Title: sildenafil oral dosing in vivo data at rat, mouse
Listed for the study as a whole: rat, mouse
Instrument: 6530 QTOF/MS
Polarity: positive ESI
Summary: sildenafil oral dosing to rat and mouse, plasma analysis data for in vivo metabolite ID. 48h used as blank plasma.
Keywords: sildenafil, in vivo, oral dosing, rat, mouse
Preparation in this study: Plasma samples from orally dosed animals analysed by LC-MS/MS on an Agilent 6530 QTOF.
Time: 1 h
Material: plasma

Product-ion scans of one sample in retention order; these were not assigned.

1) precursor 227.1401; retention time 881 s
* (100.1109,219)
* (100.9216,388)
* (100.9521,1000)
* (100.9874,218)
* (102.0390,215)
* (102.9554,287)
* (105.0670,812)
* (107.0888,383)
* (108.0858,222)
* (109.0663,485)
* (109.0970,462)
* (112.9673,365)
* (116.0543,429)
* (118.9181,371)
* (119.0854,678)
* (123.0774,639)
* (129.9417,346)
* (132.0716,221)
* (134.8961,208)
* (137.1032,241)
* (152.9178,255)
* (164.0417,296)

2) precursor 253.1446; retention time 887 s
* (105.0709,1000)
* (105.0991,204)
* (107.0491,337)
* (107.0844,370)
* (109.1027,470)
* (111.0373,523)
* (116.9942,283)
* (119.0895,464)
* (120.9459,339)
* (122.0944,260)
* (123.0780,527)
* (123.1131,281)
* (128.0521,306)
* (129.0733,251)
* (132.0823,219)
* (134.9995,319)
* (135.0726,296)
* (137.0975,344)
* (152.9062,210)
* (159.0747,187)
* (170.0611,321)
* (194.0875,235)

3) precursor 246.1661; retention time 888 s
* (100.9347,490)
* (103.9529,232)
* (106.0245,170)
* (107.0825,1000)
* (111.0454,146)
* (117.0683,313)
* (119.0827,407)
* (120.9552,127)
* (122.0877,113)
* (122.9147,129)
* (125.0574,195)
* (129.0668,228)
* (136.0834,135)
* (140.9599,215)
* (146.0719,209)
* (147.0900,133)
* (156.0748,194)
* (161.0860,157)
* (165.0438,206)
* (187.1061,250)
* (191.1320,114)
* (221.0713,141)

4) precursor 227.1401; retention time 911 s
* (100.9293,767)
* (100.9557,691)
* (101.9580,273)
* (103.0056,279)
* (103.0537,288)
* (105.0672,775)
* (106.9387,212)
* (107.0833,751)
* (107.1138,242)
* (107.9060,226)
* (109.0654,1000)
* (117.0716,251)
* (119.0817,713)
* (121.0675,215)
* (121.0955,389)
* (122.9528,231)
* (123.0747,844)
* (124.0817,238)
* (129.0687,253)
* (130.0742,216)
* (134.8865,314)
* (145.0657,224)

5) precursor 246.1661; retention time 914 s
* (100.9611,333)
* (105.0122,325)
* (105.0672,350)
* (107.0889,1000)
* (109.0666,505)
* (109.0854,383)
* (111.0413,779)
* (112.9616,466)
* (113.0583,357)
* (116.9704,333)
* (119.0830,957)
* (122.9523,291)
* (123.1112,401)
* (127.0474,516)
* (132.0830,686)
* (135.0795,413)
* (142.9428,367)
* (145.1017,392)
* (147.1154,512)
* (151.0517,613)
* (188.1052,466)
* (198.0774,776)

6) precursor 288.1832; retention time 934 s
* (100.9281,746)
* (100.9885,263)
* (105.0685,493)
* (107.0473,312)
* (107.0832,1000)
* (109.0641,797)
* (109.0970,501)
* (111.0425,345)
* (119.0824,887)
* (123.0747,646)
* (124.1186,281)
* (127.8808,335)
* (127.9002,239)
* (129.0054,407)
* (137.0893,302)
* (139.9616,329)
* (140.9538,355)
* (144.9070,391)
* (193.1321,360)
* (196.0867,389)
* (216.1537,237)
* (232.1249,327)

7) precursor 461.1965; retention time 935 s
* (136.0412,40)
* (164.0761,39)
* (166.0914,47)
* (254.0810,42)
* (255.1187,132)
* (256.0943,46)
* (274.1328,34)
* (279.1192,42)
* (282.1119,62)
* (283.1193,1000)
* (283.2332,62)
* (284.1235,326)
* (285.1310,100)
* (293.1309,40)
* (296.1290,40)
* (297.1333,47)
* (299.1137,280)
* (300.1142,42)
* (311.1478,450)
* (312.1589,265)
* (377.1243,91)
* (461.1917,66)

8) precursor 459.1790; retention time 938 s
* (166.0998,35)
* (254.0778,58)
* (255.1201,37)
* (256.1053,27)
* (269.1427,45)
* (282.1133,79)
* (283.1196,1000)
* (283.3062,24)
* (284.1241,246)
* (285.1342,70)
* (297.1285,42)
* (299.1141,129)
* (300.1197,21)
* (311.1510,304)
* (312.1579,279)
* (313.1643,87)
* (326.1567,31)
* (331.0861,73)
* (332.0883,24)
* (349.0966,26)
* (377.1266,130)
* (378.1265,26)

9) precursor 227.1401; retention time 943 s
* (100.9367,329)
* (105.0711,477)
* (106.0639,271)
* (107.0828,288)
* (109.0674,286)
* (115.0626,220)
* (119.0579,234)
* (130.0676,234)
* (136.0491,1000)
* (155.0504,252)
* (158.0739,203)
* (159.0577,221)
* (183.0900,238)
* (184.0546,228)
* (185.0701,209)
* (197.0757,322)
* (198.0960,420)
* (199.0715,289)
* (202.1214,198)
* (217.1042,282)
* (224.0715,240)
* (225.0723,483)

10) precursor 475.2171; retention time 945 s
* (100.0995,1000)
* (101.0962,91)
* (109.0631,62)
* (111.0492,108)
* (143.0878,81)
* (145.1096,135)
* (157.1032,65)
* (185.9443,64)
* (209.1300,76)
* (210.0992,60)
* (255.1218,118)
* (265.1576,78)
* (267.7884,101)
* (276.9958,87)
* (283.1182,688)
* (284.1293,72)
* (299.1131,92)
* (311.1499,384)
* (312.1539,182)
* (313.1697,126)
* (328.3205,60)
* (382.1858,66)

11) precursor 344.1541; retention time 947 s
* (105.0440,217)
* (109.0582,211)
* (123.0826,434)
* (151.0804,235)
* (166.0976,746)
* (174.9514,235)
* (184.0707,192)
* (188.0444,277)
* (189.0618,259)
* (195.0587,223)
* (215.0524,398)
* (215.0869,290)
* (217.1026,438)
* (227.0908,318)
* (230.0847,198)
* (231.1111,259)
* (238.0974,317)
* (255.1286,481)
* (283.1135,225)
* (299.1125,1000)
* (300.1103,266)
* (312.1545,215)

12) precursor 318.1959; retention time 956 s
* (101.0551,646)
* (106.9897,466)
* (109.0729,536)
* (109.0994,491)
* (111.0426,923)
* (111.0765,1000)
* (118.0828,464)
* (119.0831,452)
* (121.0670,989)
* (121.0997,760)
* (123.0760,517)
* (123.1177,598)
* (131.0812,476)
* (137.0870,591)
* (149.0853,569)
* (155.0836,743)
* (163.9678,573)
* (174.1233,642)
* (179.0291,460)
* (188.9155,635)
* (213.0708,626)
* (264.0959,526)

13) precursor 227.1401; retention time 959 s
* (100.9357,958)
* (101.9689,259)
* (105.0682,1000)
* (105.0966,296)
* (107.0863,683)
* (114.0311,248)
* (115.0572,279)
* (117.0623,415)
* (120.0567,453)
* (121.0600,237)
* (122.9389,237)
* (123.0759,556)
* (123.0995,367)
* (124.0776,521)
* (130.0669,237)
* (133.0886,342)
* (134.8921,606)
* (136.0527,418)
* (142.0279,357)
* (151.1092,287)
* (198.0611,286)
* (211.0556,303)

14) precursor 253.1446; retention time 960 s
* (105.0667,563)
* (107.0783,379)
* (109.0622,923)
* (111.0471,624)
* (116.0577,419)
* (116.9925,938)
* (119.0848,706)
* (121.0904,896)
* (122.0581,511)
* (123.0800,1000)
* (126.9980,354)
* (130.0728,385)
* (134.0951,419)
* (135.0802,384)
* (137.0931,437)
* (142.0646,386)
* (144.9542,352)
* (148.0222,479)
* (159.0778,466)
* (167.1075,368)
* (172.9529,588)
* (249.0851,402)

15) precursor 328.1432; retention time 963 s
* (100.0131,364)
* (101.0251,499)
* (101.0603,1000)
* (107.9285,316)
* (109.0626,771)
* (109.0861,434)
* (111.0791,382)
* (118.0581,305)
* (119.0823,414)
* (121.1005,497)
* (123.0743,878)
* (123.1092,337)
* (125.0563,733)
* (128.8669,589)
* (138.9269,369)
* (148.0201,346)
* (151.1076,330)
* (158.8658,434)
* (164.8690,341)
* (172.0853,436)
* (173.8637,439)
* (252.9651,335)

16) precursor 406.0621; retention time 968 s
* (110.9774,151)
* (113.9647,368)
* (121.9652,271)
* (123.0825,386)
* (123.9817,1000)
* (124.9864,196)
* (126.9535,998)
* (127.0484,98)
* (130.9472,104)
* (146.0755,112)
* (152.9684,113)
* (156.9379,103)
* (167.9719,372)
* (171.0908,103)
* (173.0789,95)
* (175.9365,99)
* (185.1246,275)
* (189.0867,103)
* (218.9221,106)
* (229.9997,104)
* (240.0953,103)
* (285.0883,115)

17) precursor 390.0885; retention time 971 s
* (108.9549,149)
* (109.0525,441)
* (109.0902,130)
* (110.9733,380)
* (111.0673,334)
* (120.0355,162)
* (121.1006,139)
* (123.0519,636)
* (126.9698,1000)
* (132.9787,141)
* (133.0930,196)
* (136.0135,130)
* (143.0899,201)
* (146.9362,215)
* (155.0172,149)
* (158.0956,173)
* (169.0896,174)
* (171.0735,327)
* (174.9300,257)
* (174.9934,158)
* (241.0565,178)
* (263.0887,205)

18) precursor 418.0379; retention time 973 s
* (100.0275,228)
* (100.9621,599)
* (100.9828,365)
* (114.9656,564)
* (115.0065,331)
* (126.9589,1000)
* (130.9422,304)
* (142.9857,841)
* (143.0324,284)
* (143.9809,471)
* (144.9649,407)
* (158.8416,354)
* (158.9805,753)
* (163.9475,370)
* (166.1257,232)
* (168.9660,260)
* (183.0487,404)
* (190.9087,336)
* (234.8870,250)
* (247.0462,296)
* (248.1527,452)
* (274.9347,493)

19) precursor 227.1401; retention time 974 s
* (100.9278,990)
* (100.9527,1000)
* (102.9504,229)
* (105.0653,616)
* (107.0509,558)
* (107.0785,417)
* (109.0938,256)
* (111.0456,344)
* (111.0783,381)
* (112.9880,209)
* (115.0529,357)
* (116.0569,203)
* (117.0721,246)
* (121.1028,217)
* (122.0993,213)
* (122.9577,331)
* (123.0840,224)
* (129.0381,209)
* (131.0676,630)
* (133.1006,246)
* (136.8835,383)
* (144.0881,251)

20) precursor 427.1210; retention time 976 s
* (101.9684,53)
* (114.9940,133)
* (117.0066,126)
* (121.1028,78)
* (125.0557,44)
* (126.9675,80)
* (130.9489,54)
* (135.0327,37)
* (136.0603,38)
* (137.9823,49)
* (142.9897,1000)
* (143.0932,44)
* (145.0994,44)
* (154.0053,35)
* (168.9685,190)
* (186.9815,672)
* (187.9804,102)
* (198.0939,39)
* (211.1407,99)
* (232.9296,39)
* (250.9402,118)
* (252.9355,43)

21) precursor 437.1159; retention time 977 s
* (109.0491,168)
* (114.9657,224)
* (114.9876,178)
* (120.0213,270)
* (124.9653,243)
* (126.9463,1000)
* (126.9646,711)
* (130.9429,209)
* (131.0127,495)
* (133.9675,205)
* (139.1120,231)
* (139.9555,277)
* (142.9904,878)
* (147.1202,224)
* (162.9083,268)
* (168.9770,161)
* (186.9821,412)
* (187.0752,191)
* (204.9159,188)
* (245.8913,167)
* (250.9474,226)
* (267.0898,195)

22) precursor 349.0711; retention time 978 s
* (105.0705,421)
* (107.0770,147)
* (107.0958,141)
* (108.9681,138)
* (109.9876,223)
* (110.9763,1000)
* (112.0338,269)
* (119.0861,207)
* (123.0774,412)
* (124.0939,306)
* (128.9448,216)
* (144.0796,256)
* (145.1031,196)
* (151.1106,179)
* (152.9100,186)
* (154.0636,274)
* (162.1206,215)
* (177.1021,167)
* (179.0854,169)
* (206.1660,327)
* (213.8525,228)
* (224.9458,202)

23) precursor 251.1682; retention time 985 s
* (103.0518,750)
* (104.1048,370)
* (105.0717,1000)
* (108.0788,516)
* (110.0546,291)
* (115.0515,397)
* (116.0581,287)
* (119.0400,548)
* (119.0843,424)
* (121.0592,480)
* (123.0793,347)
* (128.0614,673)
* (129.0723,333)
* (131.0423,258)
* (133.0585,274)
* (146.0974,351)
* (147.0350,319)
* (148.0435,333)
* (160.1113,255)
* (180.0738,431)
* (180.1025,258)
* (204.0999,373)

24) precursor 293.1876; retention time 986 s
* (101.0572,45)
* (105.0715,89)
* (107.0945,138)
* (108.0802,1000)
* (109.0828,99)
* (113.0544,44)
* (115.0462,61)
* (123.0684,77)
* (126.0904,101)
* (129.0008,85)
* (130.9212,80)
* (130.9908,61)
* (138.0998,48)
* (159.1155,165)
* (162.0623,49)
* (167.0257,46)
* (168.1057,100)
* (182.9227,45)
* (184.9020,75)
* (186.0856,48)
* (204.0284,60)
* (206.0820,80)

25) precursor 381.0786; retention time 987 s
* (100.9186,183)
* (105.0646,252)
* (112.9777,163)
* (113.0861,364)
* (114.9942,159)
* (116.0671,95)
* (118.9190,199)
* (124.9930,93)
* (126.9393,453)
* (127.9506,101)
* (138.0642,135)
* (142.9879,1000)
* (143.9933,136)
* (150.1205,127)
* (155.1071,105)
* (168.9685,292)
* (169.0216,116)
* (169.9703,123)
* (171.1117,144)
* (186.8555,115)
* (212.0035,95)
* (260.9112,102)

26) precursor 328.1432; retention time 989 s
* (100.0108,584)
* (101.0226,950)
* (106.0716,363)
* (107.0858,457)
* (109.0633,824)
* (109.1040,446)
* (114.9957,264)
* (117.0219,1000)
* (121.0655,355)
* (121.0954,477)
* (128.8646,280)
* (134.0658,329)
* (134.9680,826)
* (136.8780,430)
* (136.9307,287)
* (153.0163,374)
* (153.0616,267)
* (161.0869,420)
* (163.0940,264)
* (167.0872,270)
* (179.0565,354)
* (195.1084,298)

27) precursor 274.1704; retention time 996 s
* (100.9220,332)
* (100.9625,312)
* (105.0723,683)
* (108.0813,275)
* (109.0609,828)
* (111.0431,354)
* (112.9898,507)
* (113.9719,291)
* (114.9441,303)
* (118.9207,303)
* (119.0839,613)
* (120.9287,459)
* (121.0850,437)
* (123.1105,475)
* (134.0932,450)
* (144.9611,708)
* (146.9558,1000)
* (148.1174,406)
* (158.0861,397)
* (172.9509,652)
* (173.0296,248)
* (174.9610,390)

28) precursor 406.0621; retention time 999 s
* (100.9353,219)
* (100.9616,322)
* (100.9888,189)
* (108.0118,305)
* (109.1066,158)
* (110.9767,201)
* (111.0770,193)
* (113.9564,385)
* (121.0346,287)
* (123.0472,187)
* (123.0829,249)
* (123.9858,1000)
* (126.9605,336)
* (127.0596,158)
* (134.9539,196)
* (136.0831,319)
* (147.0589,163)
* (167.9744,161)
* (191.0478,245)
* (214.8299,154)
* (234.8912,158)
* (242.0865,194)

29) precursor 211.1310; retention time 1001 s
* (104.0480,721)
* (105.0685,757)
* (108.0551,271)
* (109.0642,724)
* (110.0566,298)
* (111.0755,545)
* (116.0605,327)
* (117.0679,1000)
* (119.0828,699)
* (121.1032,314)
* (122.9353,449)
* (126.8273,301)
* (127.0335,346)
* (127.0580,375)
* (131.9305,712)
* (134.8928,558)
* (137.1834,365)
* (140.0466,530)
* (144.0704,660)
* (154.0585,372)
* (159.1109,418)
* (192.0676,598)

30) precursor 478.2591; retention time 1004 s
* (107.0838,864)
* (110.0217,409)
* (111.0840,438)
* (119.0802,421)
* (123.0821,571)
* (126.0252,678)
* (135.1154,621)
* (147.1121,432)
* (151.1161,483)
* (154.9712,663)
* (159.1149,1000)
* (161.1267,433)
* (179.0746,421)
* (199.1491,403)
* (201.1505,440)
* (224.9243,432)
* (253.1942,805)
* (255.2014,407)
* (261.1653,663)
* (272.8310,536)
* (312.1891,412)
* (328.8442,410)
